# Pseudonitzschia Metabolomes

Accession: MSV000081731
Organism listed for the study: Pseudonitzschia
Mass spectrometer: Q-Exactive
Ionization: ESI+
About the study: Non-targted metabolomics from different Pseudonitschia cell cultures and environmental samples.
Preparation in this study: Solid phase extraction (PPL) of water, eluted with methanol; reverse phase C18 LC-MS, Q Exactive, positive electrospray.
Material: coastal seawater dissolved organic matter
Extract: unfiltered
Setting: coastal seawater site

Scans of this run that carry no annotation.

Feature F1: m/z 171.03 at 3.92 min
148.0186: 100
97.0077: 74
130.0080: 57
120.0237: 44
78.9972: 9
102.0130: 3
111.0806: 2

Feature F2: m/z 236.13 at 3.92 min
194.9663: 100
204.1023: 59
236.1286: 11
212.9786: 7
176.1072: 5
166.9715: 5
213.1783: 4
192.0030: 4
100.1122: 3
114.0915: 2

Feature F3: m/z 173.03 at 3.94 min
150.0143: 100
122.0193: 64
132.0037: 19
99.0033: 11
97.0077: 3
173.0301: 3

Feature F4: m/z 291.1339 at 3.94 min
291.1341: 100
245.1289: 91
215.1184: 58
273.1237: 38
124.0759: 29
274.1071: 20
259.1083: 13
246.1125: 12
228.1026: 8
217.0987: 7

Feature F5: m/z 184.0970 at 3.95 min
124.0759: 100
184.0971: 58
138.0914: 26
166.0862: 26
114.1279: 11
110.0601: 9
122.0965: 4
166.1227: 3
123.0803: 3
95.0856: 3

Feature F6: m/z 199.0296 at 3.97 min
125.0025: 100
158.0029: 46
106.9919: 43
176.0134: 28
97.0076: 19
78.9972: 4
148.0185: 3

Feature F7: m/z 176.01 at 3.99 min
125.0025: 100
106.9919: 40
97.0076: 26
158.0029: 24
176.0134: 15
148.0185: 6
78.9972: 5
166.0291: 3
130.0078: 2

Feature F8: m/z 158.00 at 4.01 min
125.0024: 100
106.9918: 54
97.0075: 44
78.9971: 12
158.0028: 2

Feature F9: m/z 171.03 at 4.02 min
148.0186: 100
97.0077: 79
130.0080: 59
120.0237: 48
78.9972: 10
102.0130: 3
111.0805: 3

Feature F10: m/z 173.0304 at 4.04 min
150.0143: 100
122.0193: 65
132.0036: 20
99.0033: 12
97.0077: 3
173.0302: 3

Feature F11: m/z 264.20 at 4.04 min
222.9615: 100
264.1961: 31
240.9718: 23
178.9714: 15
235.9930: 5
121.1014: 4
194.9662: 3
246.1852: 3
254.0037: 3
173.0061: 2

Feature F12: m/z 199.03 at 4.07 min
125.0025: 100
158.0029: 46
106.9919: 43
176.0134: 28
97.0076: 18
78.9972: 4
148.0185: 3

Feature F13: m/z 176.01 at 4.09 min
125.0025: 100
106.9919: 40
97.0076: 25
158.0030: 23
176.0134: 15
148.0185: 6
78.9972: 5
166.0291: 3
130.0078: 3

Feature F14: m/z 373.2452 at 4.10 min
86.0966: 100
242.1501: 40
196.1447: 25
132.1021: 22
197.1288: 22
131.1180: 17
225.1237: 12
355.2346: 11
214.1552: 10
224.1399: 10

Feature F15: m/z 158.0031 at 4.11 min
125.0024: 100
106.9918: 55
97.0075: 46
78.9971: 13
158.0028: 2

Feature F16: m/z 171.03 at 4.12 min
148.0186: 100
97.0077: 73
130.0080: 56
120.0237: 45
78.9973: 10
102.0130: 3

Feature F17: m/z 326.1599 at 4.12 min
280.1543: 100
326.1602: 90
80.0497: 27
175.1120: 22
95.0856: 21
202.1227: 20
161.0964: 19
207.1384: 18
133.1013: 18
203.1067: 17

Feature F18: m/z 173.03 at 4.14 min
150.0143: 100
122.0193: 65
132.0037: 20
99.0033: 12
97.0077: 3
173.0301: 3

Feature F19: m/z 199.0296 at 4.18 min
125.0025: 100
158.0029: 44
106.9919: 43
176.0134: 27
97.0076: 19
78.9972: 4
148.0185: 3

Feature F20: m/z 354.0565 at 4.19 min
354.0565: 100
336.1451: 42
325.0290: 35
101.0598: 33
129.0548: 33
191.1065: 31
86.0966: 27
209.1170: 27
99.0440: 23
290.1427: 23

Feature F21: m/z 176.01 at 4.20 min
125.0025: 100
106.9919: 39
97.0076: 26
158.0030: 23
176.0134: 15
148.0185: 6
78.9972: 5
166.0291: 3
130.0078: 3

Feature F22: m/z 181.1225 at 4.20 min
163.1120: 100
125.0598: 90
181.1224: 41
83.0494: 32
97.0649: 16
95.0492: 11
121.1013: 9
145.1013: 8
107.0856: 6
93.0700: 5

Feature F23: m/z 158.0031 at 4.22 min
125.0024: 100
106.9919: 56
97.0076: 46
78.9971: 12
158.0028: 2

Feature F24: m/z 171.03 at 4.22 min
148.0186: 100
97.0077: 77
130.0080: 57
120.0237: 46
78.9972: 10
83.0857: 5
102.0130: 3
107.0855: 2
111.0441: 2
125.0962: 2

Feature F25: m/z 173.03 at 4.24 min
150.0143: 100
122.0193: 63
132.0037: 20
99.0033: 11
97.0077: 3
173.0296: 3

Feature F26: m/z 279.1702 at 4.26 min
86.0966: 100
279.1702: 21
166.0865: 15
120.0809: 14
264.1470: 12
233.1301: 4

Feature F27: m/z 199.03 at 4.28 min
125.0025: 100
158.0030: 44
106.9919: 43
176.0134: 27
97.0076: 19
78.9972: 4
148.0185: 3

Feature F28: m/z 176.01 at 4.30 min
125.0025: 100
106.9919: 40
97.0076: 26
158.0029: 23
176.0134: 15
148.0185: 6
78.9972: 5
166.0291: 4
130.0078: 3

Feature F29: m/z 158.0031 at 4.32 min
125.0023: 100
106.9918: 55
97.0075: 46
78.9971: 13
158.0028: 2

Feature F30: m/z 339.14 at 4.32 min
339.1450: 100
321.1363: 50
328.9459: 49
303.1240: 39
215.1067: 36
257.1178: 34
229.1223: 31
173.0964: 29
275.1290: 28
279.0907: 27

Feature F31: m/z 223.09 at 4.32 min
178.9712: 100
194.9661: 17
166.9713: 7
196.9818: 4
163.1117: 3
150.9762: 3
184.9817: 3
167.0704: 2

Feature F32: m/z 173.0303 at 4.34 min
150.0143: 100
122.0193: 66
132.0036: 20
99.0033: 12
97.0077: 3
173.0302: 3

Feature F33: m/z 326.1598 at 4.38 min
326.1600: 100
280.1542: 56
95.0856: 37
175.1120: 32
203.1068: 31
248.1282: 26
193.1225: 20
202.1228: 19
161.0963: 19
266.1387: 15

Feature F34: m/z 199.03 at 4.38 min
125.0025: 100
158.0029: 46
106.9919: 44
176.0134: 27
97.0076: 19
78.9972: 4
148.0185: 3

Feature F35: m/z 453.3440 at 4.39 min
453.3441: 100
435.3337: 64
322.2491: 34
209.1652: 32
114.0915: 30
281.1578: 11
96.0808: 10
86.0966: 9
228.1594: 9
226.1915: 8

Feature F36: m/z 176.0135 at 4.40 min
125.0025: 100
106.9919: 39
97.0076: 25
158.0029: 23
176.0134: 15
148.0185: 6
78.9972: 5
166.0291: 3
130.0078: 3

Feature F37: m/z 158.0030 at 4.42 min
125.0023: 100
106.9918: 56
97.0075: 46
78.9971: 13
158.0028: 2

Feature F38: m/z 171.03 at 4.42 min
148.0186: 100
97.0077: 76
130.0080: 58
120.0236: 46
78.9973: 11
102.0130: 3

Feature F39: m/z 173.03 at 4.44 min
150.0143: 100
122.0193: 63
132.0036: 19
99.0033: 11
97.0077: 3
173.0301: 3

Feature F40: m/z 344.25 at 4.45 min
86.0966: 100
185.1650: 45
199.1807: 28
213.1602: 19
227.1760: 13
231.1706: 10
309.1339: 5
121.1013: 4
93.0698: 4
166.0862: 3

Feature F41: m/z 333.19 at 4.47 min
333.1865: 100
315.1286: 7
194.9660: 7
301.1180: 7
107.0854: 6
93.0700: 5
86.0964: 5
315.0971: 5
287.1297: 5
171.1169: 4

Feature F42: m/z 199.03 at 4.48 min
125.0024: 100
158.0029: 45
106.9919: 44
176.0134: 26
97.0076: 19
78.9971: 4
148.0185: 3

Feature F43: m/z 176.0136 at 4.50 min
125.0025: 100
106.9919: 41
97.0076: 26
158.0029: 24
176.0134: 15
148.0185: 6
78.9972: 5
166.0291: 4
130.0078: 3

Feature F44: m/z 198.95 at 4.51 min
125.0024: 100
158.0029: 43
106.9919: 43
176.0134: 27
97.0076: 19
78.9971: 4
148.0184: 3

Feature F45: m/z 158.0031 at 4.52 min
125.0024: 100
106.9918: 55
97.0075: 44
78.9971: 12
158.0028: 2

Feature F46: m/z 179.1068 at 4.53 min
179.1066: 100
133.1013: 58
107.0856: 28
161.0963: 26
105.0700: 25
119.0857: 20
93.0700: 13
81.0701: 12
91.0543: 11
85.0650: 8

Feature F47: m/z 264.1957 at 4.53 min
222.9614: 100
240.9718: 25
178.9714: 14
264.1961: 9
119.0857: 5
235.9929: 4
194.9664: 4
173.0058: 3
241.1049: 3
254.0032: 2

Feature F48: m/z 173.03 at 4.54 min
150.0143: 100
122.0193: 65
132.0036: 20
99.0033: 11
97.0077: 3
173.0297: 3

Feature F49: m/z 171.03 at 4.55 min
148.0186: 100
97.0077: 78
130.0080: 58
120.0237: 47
78.9973: 11
102.0130: 3

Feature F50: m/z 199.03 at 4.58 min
125.0024: 100
158.0029: 45
106.9919: 42
176.0134: 27
97.0076: 18
78.9971: 4
148.0185: 3

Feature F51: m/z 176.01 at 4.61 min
125.0025: 100
106.9920: 40
97.0077: 26
158.0030: 23
176.0135: 15
148.0185: 6
78.9972: 5
166.0291: 4
130.0079: 3

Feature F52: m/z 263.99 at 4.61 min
222.9615: 100
240.9719: 23
178.9714: 14
235.9928: 4
194.9663: 4
241.1038: 3
173.0057: 3
254.0033: 2

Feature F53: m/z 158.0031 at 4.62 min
125.0025: 100
106.9919: 54
97.0076: 45
78.9972: 13
158.0029: 2

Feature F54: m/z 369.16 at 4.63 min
351.1430: 100
333.1338: 87
248.1600: 78
287.1277: 76
305.1390: 76
245.1169: 75
351.1071: 67
259.1321: 67
239.1549: 54
315.1227: 53

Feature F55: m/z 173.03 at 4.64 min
150.0143: 100
122.0193: 66
132.0036: 20
99.0033: 12
97.0077: 3
173.0302: 3

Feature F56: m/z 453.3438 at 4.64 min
453.3441: 100
435.3334: 34
209.1651: 29
100.1122: 28
210.1491: 26
336.2282: 10
226.1917: 10
182.1541: 9
326.2801: 6
139.0866: 3

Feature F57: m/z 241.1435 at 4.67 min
223.1333: 100
167.0705: 99
205.1226: 94
125.0963: 93
222.9614: 63
107.0856: 51
99.0442: 35
139.0755: 31
183.1019: 17
85.0286: 17

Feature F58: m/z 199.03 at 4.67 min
125.0025: 100
158.0029: 45
106.9919: 44
176.0134: 27
97.0076: 18
78.9972: 4
148.0185: 3

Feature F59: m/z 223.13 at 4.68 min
178.9713: 100
194.9662: 16
163.1119: 7
166.9714: 7
167.0704: 6
165.0911: 4
196.9818: 4
150.9763: 3
184.9817: 2
205.1222: 2

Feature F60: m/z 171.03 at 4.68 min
148.0186: 100
97.0077: 76
130.0080: 56
120.0237: 45
78.9973: 10
102.0130: 3

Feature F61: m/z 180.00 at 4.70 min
156.9870: 100
174.9850: 63
174.9980: 12
162.0549: 6
148.0755: 5
152.0701: 4
162.0896: 3
116.0020: 2
152.1070: 2
138.0912: 2

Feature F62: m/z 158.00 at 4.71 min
125.0024: 100
106.9918: 54
97.0076: 45
78.9972: 13
158.0028: 2

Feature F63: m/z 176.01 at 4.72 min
125.0025: 100
106.9920: 40
97.0077: 26
158.0030: 23
176.0135: 15
148.0185: 6
78.9972: 5
166.0291: 4
130.0079: 3

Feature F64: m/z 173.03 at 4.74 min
150.0143: 100
122.0194: 64
132.0037: 20
99.0033: 11
97.0077: 3
173.0302: 3

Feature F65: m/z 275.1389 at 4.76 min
257.1286: 100
242.1053: 39
229.0980: 29
228.0894: 25
275.1357: 22
212.1074: 11
229.1341: 8
239.1198: 4
232.1493: 3
240.1027: 3

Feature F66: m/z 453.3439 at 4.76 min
453.3442: 100
435.3336: 35
209.1651: 27
100.1122: 24
210.1492: 22
336.2280: 9
226.1917: 8
182.1540: 8
326.2804: 5
139.0867: 3

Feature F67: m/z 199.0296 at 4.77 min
125.0025: 100
158.0029: 46
106.9919: 44
176.0134: 27
97.0076: 19
78.9972: 4
148.0185: 3

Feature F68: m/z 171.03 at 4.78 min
148.0186: 100
97.0077: 77
130.0080: 58
120.0237: 46
78.9972: 10
111.0805: 4
102.0130: 3

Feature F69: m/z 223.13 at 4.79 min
178.9713: 100
194.9662: 17
223.1329: 16
163.1119: 10
166.9713: 6
196.9817: 4
205.1222: 4
167.0705: 4
121.1012: 3
150.9763: 3

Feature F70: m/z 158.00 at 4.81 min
125.0024: 100
106.9918: 55
97.0076: 45
78.9971: 12
158.0028: 2

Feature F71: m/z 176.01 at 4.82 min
125.0025: 100
106.9920: 39
97.0076: 25
158.0030: 24
176.0135: 15
148.0185: 7
78.9972: 5
166.0291: 4
130.0079: 3

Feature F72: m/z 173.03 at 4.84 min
150.0143: 100
122.0193: 65
132.0037: 20
99.0033: 11
97.0077: 3
173.0302: 3

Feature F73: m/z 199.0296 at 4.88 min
125.0025: 100
158.0030: 47
106.9919: 44
176.0135: 27
97.0076: 19
78.9972: 4
148.0185: 3
130.0078: 2

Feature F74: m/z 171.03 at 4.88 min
148.0186: 100
97.0077: 76
130.0080: 58
120.0237: 46
78.9973: 11
102.0130: 3

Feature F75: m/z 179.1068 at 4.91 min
179.1068: 100
133.1014: 51
161.0964: 28
107.0857: 23
105.0701: 15
93.0701: 10
119.0857: 9
91.0543: 6
123.0806: 5
121.0649: 5

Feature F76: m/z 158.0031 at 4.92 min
125.0024: 100
106.9919: 54
97.0076: 45
78.9972: 13
158.0028: 2

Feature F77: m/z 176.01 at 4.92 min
125.0025: 100
106.9920: 39
97.0077: 26
158.0030: 23
176.0135: 15
148.0185: 7
78.9972: 5
166.0291: 4
130.0079: 3

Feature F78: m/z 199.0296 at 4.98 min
125.0025: 100
158.0029: 46
106.9919: 45
176.0134: 27
97.0076: 19
78.9971: 4
148.0185: 3
130.0078: 2

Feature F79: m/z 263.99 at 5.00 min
222.9614: 100
240.9718: 24
178.9714: 15
173.0058: 4
235.9928: 4
195.0234: 3
194.9663: 3
241.1045: 3
213.0342: 3
254.0031: 2

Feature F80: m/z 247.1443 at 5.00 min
202.1228: 100
247.1446: 69
230.1179: 31
174.0916: 14
174.1279: 12
212.1072: 9
176.1071: 4
200.0945: 4
148.1122: 4
184.1123: 3

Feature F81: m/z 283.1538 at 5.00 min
163.1120: 100
209.0811: 91
283.1537: 75
265.1437: 35
181.1224: 29
181.0863: 25
103.0391: 23
163.0756: 21
191.0703: 19
247.1328: 16

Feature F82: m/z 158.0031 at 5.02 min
125.0024: 100
106.9918: 54
97.0075: 45
78.9971: 12
158.0028: 2

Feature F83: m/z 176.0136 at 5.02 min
125.0025: 100
106.9919: 39
97.0076: 26
158.0030: 24
176.0134: 15
148.0185: 7
78.9972: 5
166.0291: 4
130.0078: 3

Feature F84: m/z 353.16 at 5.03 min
353.1589: 100
335.1500: 68
289.1436: 58
93.0700: 55
317.1382: 50
335.1118: 45
243.1386: 40
271.1329: 39
173.0963: 34
145.1013: 34

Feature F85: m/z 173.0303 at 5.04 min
150.0143: 100
122.0193: 64
132.0037: 20
99.0033: 11
173.0303: 3
97.0077: 3

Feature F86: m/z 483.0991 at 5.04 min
483.0993: 100
325.1759: 90
355.1872: 41
257.1134: 30
341.1715: 12
281.1496: 7
310.1523: 7
266.1628: 5
325.1417: 5
309.1448: 3

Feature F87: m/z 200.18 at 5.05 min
125.0027: 100
106.9921: 40
159.0068: 30
97.0077: 23
177.0173: 21
126.0061: 19
158.0032: 18
128.9509: 13
176.0136: 12
146.9614: 11

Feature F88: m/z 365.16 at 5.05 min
365.1608: 100
301.1437: 51
347.1511: 50
329.1386: 39
305.0192: 32
283.1332: 31
241.1230: 29
157.1014: 27
199.1121: 26
333.0160: 26

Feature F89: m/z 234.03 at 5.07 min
229.0291: 100
211.0185: 43
97.0077: 28
201.0340: 23
105.0336: 17
183.0236: 7
185.0391: 5
78.9973: 4
210.9508: 3

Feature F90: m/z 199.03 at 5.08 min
125.0025: 100
158.0029: 45
106.9919: 43
176.0134: 26
97.0076: 19
78.9972: 4
148.0185: 3

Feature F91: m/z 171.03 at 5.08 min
148.0186: 100
97.0077: 76
130.0080: 57
120.0237: 46
78.9973: 11
102.0130: 3

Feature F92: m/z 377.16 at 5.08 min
377.1609: 100
359.1533: 39
313.1438: 39
331.1560: 30
341.1389: 23
285.1492: 23
273.9357: 22
109.0653: 21
171.1167: 20
299.1283: 20

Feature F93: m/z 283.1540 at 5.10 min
163.1120: 100
283.1537: 75
209.0812: 70
181.1224: 32
265.1436: 30
103.0391: 27
181.0864: 22
247.1329: 16
163.0757: 15
191.0705: 14

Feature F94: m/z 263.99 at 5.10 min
222.9615: 100
240.9719: 24
178.9714: 14
173.0060: 5
235.9930: 4
241.1047: 4
194.9663: 4
254.0034: 3

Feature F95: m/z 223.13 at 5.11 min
178.9713: 100
194.9663: 17
223.1324: 6
166.9714: 6
163.1119: 4
196.9818: 4
150.9764: 3
184.9818: 3
205.1221: 2
167.0704: 2

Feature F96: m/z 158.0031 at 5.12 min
125.0024: 100
106.9919: 53
97.0076: 44
78.9971: 11
158.0028: 2

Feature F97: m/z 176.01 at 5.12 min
125.0025: 100
106.9920: 40
97.0077: 26
158.0030: 24
176.0135: 16
148.0185: 7
78.9972: 5
166.0291: 5
130.0079: 3

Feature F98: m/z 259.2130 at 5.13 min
168.1386: 100
259.2127: 91
114.0664: 90
124.0759: 66
200.1647: 35
210.1604: 35
114.1280: 24
227.0867: 13
84.0447: 13
136.0756: 11

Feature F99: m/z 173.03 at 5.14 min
150.0143: 100
122.0193: 66
132.0037: 20
99.0033: 11
173.0301: 3
97.0077: 3

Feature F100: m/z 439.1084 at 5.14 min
439.1092: 100
281.1857: 82
311.1963: 44
213.1239: 27
297.1805: 14
266.1627: 13
281.1506: 9
296.1727: 5
86.0967: 3
199.1107: 3
